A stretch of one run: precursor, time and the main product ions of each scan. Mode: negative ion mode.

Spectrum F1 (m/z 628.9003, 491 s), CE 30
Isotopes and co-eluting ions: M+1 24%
107.080   100, 116.109   84, 161.946   92, 169.981   94, 261.717   86, 292.997   87,
501.740   88

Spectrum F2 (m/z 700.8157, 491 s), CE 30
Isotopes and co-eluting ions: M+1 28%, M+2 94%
70.050   30, 76.004   31, 100.933   67, 115.920   100, 158.975   61, 221.161   28,
294.147   32, 554.999   32, 658.315   38

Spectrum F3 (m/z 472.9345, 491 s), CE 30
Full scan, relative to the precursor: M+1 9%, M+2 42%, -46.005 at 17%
64.907   82, 106.031   73, 249.239   100, 315.197   87, 318.735   87, 326.301   98,
364.691   85, 388.798   75, 448.686   92, 449.688   92

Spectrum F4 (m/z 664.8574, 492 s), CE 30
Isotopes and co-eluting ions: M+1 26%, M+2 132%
64.085   18, 79.095   19, 100.933   71, 115.919   100, 158.975   39, 283.223   19,
600.874   26

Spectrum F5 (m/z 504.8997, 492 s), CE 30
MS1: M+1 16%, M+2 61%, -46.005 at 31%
85.974   83, 139.164   84, 150.158   100, 152.815   93, 423.059   99

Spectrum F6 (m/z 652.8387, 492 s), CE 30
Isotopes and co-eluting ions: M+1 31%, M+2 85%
50.011   21, 50.917   20, 57.086   23, 63.000   21, 83.931   21, 86.015   19,
100.933   63, 115.920   100, 155.055   23, 158.975   56, 325.128   25, 392.249   23,
478.413   30, 542.938   26

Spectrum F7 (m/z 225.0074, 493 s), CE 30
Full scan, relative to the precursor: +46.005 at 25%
73.885   9, 126.844   9, 126.973   10, 189.803   9, 208.976   20, 225.007   100

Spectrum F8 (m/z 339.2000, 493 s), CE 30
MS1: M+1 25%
63.956   3, 78.109   3, 212.794   8, 212.806   12, 339.200   100

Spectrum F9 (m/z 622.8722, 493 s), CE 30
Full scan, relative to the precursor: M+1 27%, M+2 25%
53.809   6, 58.461   6, 60.458   7, 67.768   6, 68.577   6, 80.364   7,
82.767   6, 83.068   7, 83.540   7, 90.568   6, 114.677   7, 142.419   7,
162.956   7, 210.583   100, 302.592   22, 382.186   8, 420.617   9

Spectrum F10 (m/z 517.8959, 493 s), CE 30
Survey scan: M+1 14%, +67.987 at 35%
61.987   31, 75.066   7, 83.078   7, 122.988   7, 203.151   8, 209.915   8,
210.755   100, 297.256   7, 480.118   8

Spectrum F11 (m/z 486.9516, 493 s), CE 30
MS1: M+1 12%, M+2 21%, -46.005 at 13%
56.087   90, 156.007   89, 160.931   81, 161.911   91, 161.927   81, 161.937   94,
266.138   94, 310.192   99, 332.685   100

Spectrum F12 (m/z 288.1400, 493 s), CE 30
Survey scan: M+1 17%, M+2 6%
66.000   11, 84.885   12, 99.925   12, 100.932   14, 109.027   11, 115.920   15,
119.161   12, 132.000   11, 176.158   11, 202.030   28, 210.869   44, 210.882   100,
234.953   11, 245.085   94, 270.298   11

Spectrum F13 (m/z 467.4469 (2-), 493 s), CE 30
78.532   9, 83.887   10, 87.159   9, 93.763   9, 95.896   9, 96.471   9,
104.730   9, 131.714   10, 173.775   10, 194.217   11, 214.537   43, 302.603   16,
350.998   10, 372.339   10, 377.581   10, 423.421   29, 434.394   10, 437.436   22,
467.446   100, 633.780   12, 706.049   10

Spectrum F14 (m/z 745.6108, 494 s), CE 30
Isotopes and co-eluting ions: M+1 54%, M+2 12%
72.945   80, 126.986   79, 143.176   93, 273.754   94, 279.842   96, 434.523   100

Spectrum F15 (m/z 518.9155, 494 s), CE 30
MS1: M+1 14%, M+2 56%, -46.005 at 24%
65.916   73, 94.005   77, 100.851   74, 167.825   87, 284.129   100, 383.410   80,
396.150   85, 398.152   85

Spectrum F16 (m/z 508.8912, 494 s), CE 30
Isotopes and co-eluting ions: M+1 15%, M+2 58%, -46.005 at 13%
54.020   83, 83.913   90, 85.863   100, 93.934   83, 158.189   84, 241.240   90,
428.152   95

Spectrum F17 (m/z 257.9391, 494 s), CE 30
55.075   2, 57.974   3, 67.993   2, 128.009   4, 205.809   3, 257.939   100

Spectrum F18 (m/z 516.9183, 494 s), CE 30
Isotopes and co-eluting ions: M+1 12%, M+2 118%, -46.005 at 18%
61.990   85, 66.036   73, 125.114   80, 161.945   88, 324.356   87, 405.974   100

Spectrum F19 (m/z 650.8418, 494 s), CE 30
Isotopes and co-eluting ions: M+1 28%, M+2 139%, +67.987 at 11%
61.969   28, 77.874   31, 84.059   31, 100.932   75, 115.920   92, 158.975   100,
206.973   29, 455.047   36, 603.951   38

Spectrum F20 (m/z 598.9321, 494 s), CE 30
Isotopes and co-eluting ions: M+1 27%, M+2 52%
50.986   47, 52.075   60, 100.933   62, 111.103   53, 145.844   55, 210.262   100,
221.839   50, 291.260   51, 402.038   56, 589.044   62

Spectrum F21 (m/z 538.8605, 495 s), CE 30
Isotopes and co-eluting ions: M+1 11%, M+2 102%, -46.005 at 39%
57.082   80, 264.066   87, 293.774   74, 347.881   85, 355.312   88, 375.718   81,
391.063   86, 421.301   100, 457.445   88, 501.290   99

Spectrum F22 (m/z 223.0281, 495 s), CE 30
174.179   4, 176.950   4, 178.974   3, 184.132   3, 192.024   4, 223.028   100

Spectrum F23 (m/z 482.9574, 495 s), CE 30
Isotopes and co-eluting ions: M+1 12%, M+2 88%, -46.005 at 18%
92.088   81, 94.117   89, 109.868   92, 161.997   100, 165.083   94

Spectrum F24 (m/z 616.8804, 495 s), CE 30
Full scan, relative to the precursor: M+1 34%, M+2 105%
59.015   36, 93.116   34, 100.932   53, 115.920   100, 158.975   65, 164.999   41,
346.652   38, 358.783   38, 389.966   38, 455.434   41, 459.326   44, 465.146   40,
471.136   39, 495.187   38, 518.714   39

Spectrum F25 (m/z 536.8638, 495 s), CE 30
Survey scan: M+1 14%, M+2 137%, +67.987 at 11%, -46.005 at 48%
61.987   86, 216.092   71, 249.054   73, 328.805   100, 374.148   83, 486.471   78

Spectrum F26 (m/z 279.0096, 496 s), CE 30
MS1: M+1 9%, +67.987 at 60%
81.027   6, 103.051   7, 128.009   100, 146.128   5, 163.971   5, 190.185   6,
209.919   7, 211.163   21, 211.175   49, 215.115   6, 232.924   9, 257.768   6,
267.834   8

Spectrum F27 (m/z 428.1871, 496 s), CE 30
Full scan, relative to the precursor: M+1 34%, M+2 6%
81.054   71, 99.925   94, 100.932   100, 146.141   65, 318.249   80, 323.196   72,
339.680   73, 353.847   92, 371.668   70, 375.241   62, 381.915   75, 383.190   91

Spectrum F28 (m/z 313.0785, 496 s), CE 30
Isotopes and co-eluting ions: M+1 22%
91.021   100, 276.878   15

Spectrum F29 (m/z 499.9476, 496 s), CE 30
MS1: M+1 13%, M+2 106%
61.987   45, 67.073   17, 99.922   18, 135.171   20, 154.892   22, 188.037   21,
214.813   100, 242.032   20, 280.240   20, 286.128   21, 287.281   20, 320.210   21,
337.829   23

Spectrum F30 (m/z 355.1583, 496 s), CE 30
50.978   19, 56.004   19, 78.081   19, 99.925   39, 116.927   84, 144.947   18,
162.028   26, 248.879   23, 300.840   18, 355.158   100

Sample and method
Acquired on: Thermo Q Exactive HF-X Orbitrap
Preparation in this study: Plasma fractionated by FPLC (Superose 6); lipids extracted with MTBE/methanol/water with SPLASH internal standard; reversed-phase C30 LC-MS, Q Exactive HF-X, polarity switching, 200-1400 m/z.
Run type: pooled QC
Method: reversed phase C30, polarity switching
This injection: chromatography: Reversed phase; Thermo Accucore C30 (150 x 2.1 mm, 2.6 µm); sec fraction: QC Pool; sample source: Plasma VLDL Fraction
Project: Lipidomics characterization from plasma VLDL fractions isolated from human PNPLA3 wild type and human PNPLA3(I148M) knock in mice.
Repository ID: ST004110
